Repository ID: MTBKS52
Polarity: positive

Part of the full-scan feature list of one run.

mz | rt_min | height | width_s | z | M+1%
130.015 | 9.30 | 9.4e0 | 5 | - | -
147.970 | 9.30 | 6.1e0 | 4 | - | -
102.513 | 9.30 | 3.0e0 | 7 | - | -
109.019 | 9.32 | 6.1e0 | 4 | - | -
199.992 | 9.34 | 6.1e0 | 4 | - | -
101.009 | 9.34 | 4.1e0 | 3 | - | -
101.072 | 9.34 | 7.1e0 | 4 | - | -
245.863 | 9.35 | 6.1e0 | 5 | - | -
111.986 | 9.38 | 3.5e1 | 8 | - | -
154.995 | 9.38 | 2.5e1 | 4 | - | -
171.988 | 9.38 | 1.3e1 | 4 | - | -
114.972 | 9.38 | 1.3e1 | 5 | - | -
165.984 | 9.39 | 1.0e1 | 5 | - | -
110.517 | 9.39 | 6.1e0 | 4 | - | -
109.020 | 9.40 | 6.1e0 | 3 | - | -
187.959 | 9.40 | 4.1e0 | 3 | - | -
100.012 | 9.41 | 6.1e0 | 5 | - | -
159.967 | 9.42 | 1.9e1 | 5 | - | -
149.022 | 9.42 | 5.1e0 | 4 | - | -
258.883 | 9.43 | 1.1e1 | 5 | - | -
158.006 | 9.44 | 2.1e1 | 11 | - | -
131.969 | 9.44 | 4.1e0 | 4 | - | -
129.950 | 9.44 | 3.0e0 | 4 | - | -
169.980 | 9.45 | 1.5e1 | 3 | - | -
142.959 | 9.45 | 5.2e0 | 5 | - | -
111.981 | 9.45 | 2.0e1 | 5 | - | -
146.977 | 9.45 | 3.0e0 | 4 | - | -
185.982 | 9.46 | 5.1e0 | 6 | - | -
139.034 | 9.46 | 4.1e0 | 3 | - | -
110.524 | 9.46 | 3.0e0 | 4 | - | -
241.893 | 9.47 | 2.4e1 | 4 | - | -
102.091 | 9.47 | 8.1e0 | 15 | - | -
144.987 | 9.47 | 5.1e0 | 3 | - | -
111.987 | 9.48 | 2.1e1 | 6 | - | -
154.993 | 9.50 | 2.2e1 | 11 | - | -
100.509 | 9.50 | 1.9e1 | 5 | - | -
112.957 | 9.50 | 1.7e1 | 3 | - | -
159.968 | 9.50 | 1.2e1 | 3 | - | -
110.967 | 9.50 | 4.1e0 | 4 | - | -
143.964 | 9.51 | 1.5e1 | 8 | - | -
100.012 | 9.53 | 1.1e1 | 8 | - | -
144.991 | 9.53 | 6.1e0 | 5 | - | -
304.286 | 9.53 | 3.0e0 | 4 | - | -
188.967 | 9.53 | 3.0e0 | 4 | - | -
275.205 | 9.54 | 8.1e0 | 7 | - | -
112.521 | 9.55 | 8.4e0 | 5 | - | -
110.019 | 9.56 | 3.8e1 | 94 | - | -
111.983 | 9.56 | 2.2e1 | 7 | - | -
102.099 | 9.56 | 4.1e0 | 4 | - | -
258.891 | 9.56 | 1.5e1 | 8 | - | -
158.008 | 9.56 | 1.2e1 | 11 | - | -
178.986 | 9.58 | 4.1e0 | 5 | - | -
169.984 | 9.59 | 2.0e1 | 3 | - | -
102.013 | 9.59 | 7.1e0 | 6 | - | -
199.988 | 9.60 | 5.4e0 | 5 | - | -
113.517 | 9.60 | 4.1e0 | 3 | - | -
174.953 | 9.61 | 3.0e0 | 4 | - | -
184.987 | 9.62 | 2.2e1 | 4 | - | -
158.001 | 9.63 | 1.6e1 | 3 | - | -
236.943 | 9.63 | 6.1e0 | 6 | - | -
159.970 | 9.64 | 1.8e1 | 7 | - | -
275.197 | 9.64 | 6.1e0 | 4 | - | -
112.087 | 9.64 | 2.0e0 | 5 | - | -
140.998 | 9.66 | 1.2e1 | 4 | - | -
113.017 | 9.66 | 1.1e1 | 5 | - | -
306.899 | 9.66 | 3.0e0 | 4 | - | -
130.017 | 9.67 | 7.2e0 | 4 | - | -
139.989 | 9.67 | 2.7e1 | 20 | - | -
124.969 | 9.67 | 4.1e0 | 3 | - | -
243.882 | 9.69 | 7.1e0 | 6 | - | -
185.987 | 9.69 | 5.1e0 | 6 | - | -
112.518 | 9.70 | 1.1e1 | 9 | - | -
102.507 | 9.70 | 4.1e0 | 3 | - | -
115.966 | 9.71 | 2.0e1 | 21 | - | -
245.895 | 9.71 | 5.1e0 | 3 | - | -
494.845 | 9.71 | 2.0e0 | 5 | - | -
242.890 | 9.72 | 6.6e0 | 4 | - | -
358.815 | 9.72 | 3.0e0 | 4 | - | -
154.996 | 9.73 | 2.5e1 | 3 | - | -
102.131 | 9.73 | 3.0e0 | 4 | - | -
114.972 | 9.74 | 1.6e1 | 15 | - | -
109.019 | 9.74 | 5.1e0 | 4 | - | -
109.521 | 9.74 | 4.1e0 | 4 | - | -
122.959 | 9.74 | 3.0e0 | 4 | - | -
171.994 | 9.75 | 1.1e1 | 4 | - | -
110.521 | 9.75 | 4.1e0 | 4 | - | -
139.986 | 9.77 | 2.4e1 | 7 | - | -
113.019 | 9.77 | 1.2e1 | 5 | - | -
101.504 | 9.77 | 4.1e0 | 5 | - | -
159.966 | 9.78 | 1.4e1 | 5 | - | -
241.888 | 9.78 | 2.8e1 | 6 | - | -
124.959 | 9.78 | 5.1e0 | 4 | - | -
158.003 | 9.82 | 1.3e1 | 13 | - | -
114.016 | 9.82 | 7.1e0 | 2 | - | -
208.946 | 9.83 | 4.1e0 | 4 | - | -
156.980 | 9.83 | 1.6e1 | 3 | - | -
243.895 | 9.83 | 1.1e1 | 4 | - | -
275.203 | 9.83 | 8.1e0 | 4 | - | -
159.963 | 9.84 | 1.4e1 | 6 | - | -
201.017 | 9.85 | 6.0e0 | 4 | - | -
304.901 | 9.85 | 5.1e0 | 5 | - | -
102.094 | 9.86 | 5.1e0 | 3 | - | -
111.522 | 9.87 | 2.3e1 | 31 | - | -
115.968 | 9.89 | 2.4e1 | 6 | - | -
169.983 | 9.89 | 1.9e1 | 11 | - | -
140.995 | 9.89 | 1.2e1 | 6 | - | -
130.009 | 9.89 | 1.1e1 | 4 | - | -
149.957 | 9.89 | 6.1e0 | 11 | - | -
101.073 | 9.92 | 5.1e0 | 4 | - | -
113.016 | 9.93 | 2.2e1 | 4 | 1 | 16
171.996 | 9.93 | 1.4e1 | 7 | - | -
110.522 | 9.93 | 5.1e0 | 7 | - | -
415.218 | 9.94 | 1.9e1 | 5 | - | -
446.264 | 9.94 | 1.0e1 | 5 | - | -
117.961 | 9.95 | 1.1e1 | 3 | - | -
303.907 | 9.95 | 5.1e0 | 4 | - | -
109.524 | 9.96 | 6.1e0 | 2 | - | -
102.091 | 9.96 | 6.1e0 | 7 | - | -
187.962 | 9.97 | 1.0e1 | 4 | - | -
137.987 | 9.97 | 6.8e0 | 3 | - | -
223.989 | 9.97 | 4.1e0 | 4 | - | -
156.996 | 9.98 | 8.2e0 | 2 | - | -
143.961 | 9.99 | 2.2e1 | 7 | - | -
114.976 | 9.99 | 1.0e1 | 4 | - | -
174.963 | 9.99 | 3.0e0 | 4 | - | -
112.964 | 10.00 | 1.2e1 | 7 | - | -
165.989 | 10.00 | 1.1e1 | 3 | - | -
117.932 | 10.00 | 7.1e0 | 4 | - | -
241.890 | 10.01 | 2.2e1 | 14 | - | -
126.956 | 10.02 | 7.1e0 | 6 | - | -
131.964 | 10.02 | 3.0e0 | 2 | - | -
100.956 | 10.03 | 3.0e0 | 4 | - | -
139.989 | 10.04 | 3.2e1 | 9 | - | -
112.519 | 10.04 | 9.1e0 | 4 | - | -
130.010 | 10.04 | 7.1e0 | 3 | - | -
169.981 | 10.05 | 1.9e1 | 3 | - | -
303.891 | 10.05 | 9.1e0 | 7 | - | -
143.042 | 10.05 | 6.1e0 | 5 | - | -
117.957 | 10.07 | 1.3e1 | 3 | - | -
101.508 | 10.07 | 6.1e0 | 6 | - | -
102.133 | 10.07 | 3.0e0 | 5 | - | -
111.985 | 10.08 | 2.4e1 | 6 | - | -
111.521 | 10.08 | 1.9e1 | 3 | - | -
142.962 | 10.08 | 4.1e0 | 5 | - | -
313.905 | 10.09 | 3.0e0 | 3 | - | -
140.994 | 10.11 | 1.3e1 | 7 | - | -
350.249 | 10.11 | 6.1e0 | 8 | - | -
115.964 | 10.11 | 2.5e1 | 6 | - | -
182.981 | 10.11 | 1.9e1 | 5 | - | -
143.957 | 10.11 | 1.8e1 | 8 | - | -
350.276 | 10.11 | 4.1e0 | 6 | - | -
261.224 | 10.12 | 6.8e0 | 3 | - | -
149.952 | 10.12 | 5.7e0 | 4 | - | -
336.260 | 10.13 | 3.0e0 | 4 | - | -
152.988 | 10.13 | 2.0e0 | 5 | - | -
159.968 | 10.15 | 1.4e1 | 14 | - | -
353.275 | 10.16 | 3.4e1 | 4 | - | -
112.518 | 10.16 | 1.8e1 | 5 | - | -
100.011 | 10.16 | 8.1e0 | 9 | - | -
117.936 | 10.16 | 7.1e0 | 7 | - | -
147.970 | 10.16 | 6.1e0 | 3 | - | -
381.270 | 10.16 | 4.1e0 | 4 | - | -
366.644 | 10.16 | 4.1e0 | 5 | - | -
115.970 | 10.16 | 2.0e1 | 5 | - | -
111.981 | 10.16 | 1.4e1 | 4 | - | -
347.302 | 10.17 | 6.9e0 | 3 | - | -
112.962 | 10.18 | 1.4e1 | 8 | - | -
103.963 | 10.18 | 2.0e0 | 5 | - | -
497.316 | 10.19 | 2.0e1 | 3 | - | -
258.880 | 10.19 | 1.1e1 | 5 | - | -
109.519 | 10.19 | 5.4e0 | 7 | - | -
102.128 | 10.20 | 3.0e0 | 6 | - | -
112.516 | 10.21 | 1.7e1 | 6 | - | -
694.408 | 10.21 | 1.6e1 | 7 | - | -
135.118 | 10.21 | 7.1e0 | 2 | - | -
131.965 | 10.21 | 3.0e0 | 5 | - | -
353.271 | 10.22 | 3.5e1 | 7 | - | -
165.981 | 10.22 | 5.4e0 | 4 | - | -
140.994 | 10.23 | 1.4e1 | 4 | - | -
112.521 | 10.23 | 1.2e1 | 5 | - | -
569.232 | 10.23 | 4.1e0 | 5 | - | -
111.519 | 10.24 | 2.2e1 | 12 | - | -
367.667 | 10.24 | 7.1e0 | 2 | - | -
110.521 | 10.24 | 5.1e0 | 2 | - | -
346.293 | 10.25 | 2.1e1 | 6 | - | -
659.378 | 10.25 | 1.5e1 | 6 | - | -
158.005 | 10.25 | 1.3e1 | 3 | - | -
102.027 | 10.25 | 8.1e0 | 4 | - | -
101.078 | 10.25 | 8.1e0 | 4 | - | -
115.966 | 10.27 | 2.0e1 | 5 | - | -
153.982 | 10.27 | 9.1e0 | 5 | - | -
157.002 | 10.27 | 4.2e0 | 5 | - | -
139.991 | 10.27 | 3.0e1 | 12 | - | -
143.961 | 10.27 | 2.1e1 | 5 | - | -
101.511 | 10.27 | 5.8e0 | 5 | - | -
125.986 | 10.28 | 4.4e0 | 6 | - | -
102.093 | 10.28 | 3.0e0 | 6 | - | -
297.239 | 10.29 | 4.1e0 | 4 | - | -
258.887 | 10.30 | 1.6e1 | 3 | - | -
337.245 | 10.30 | 1.1e1 | 4 | - | -
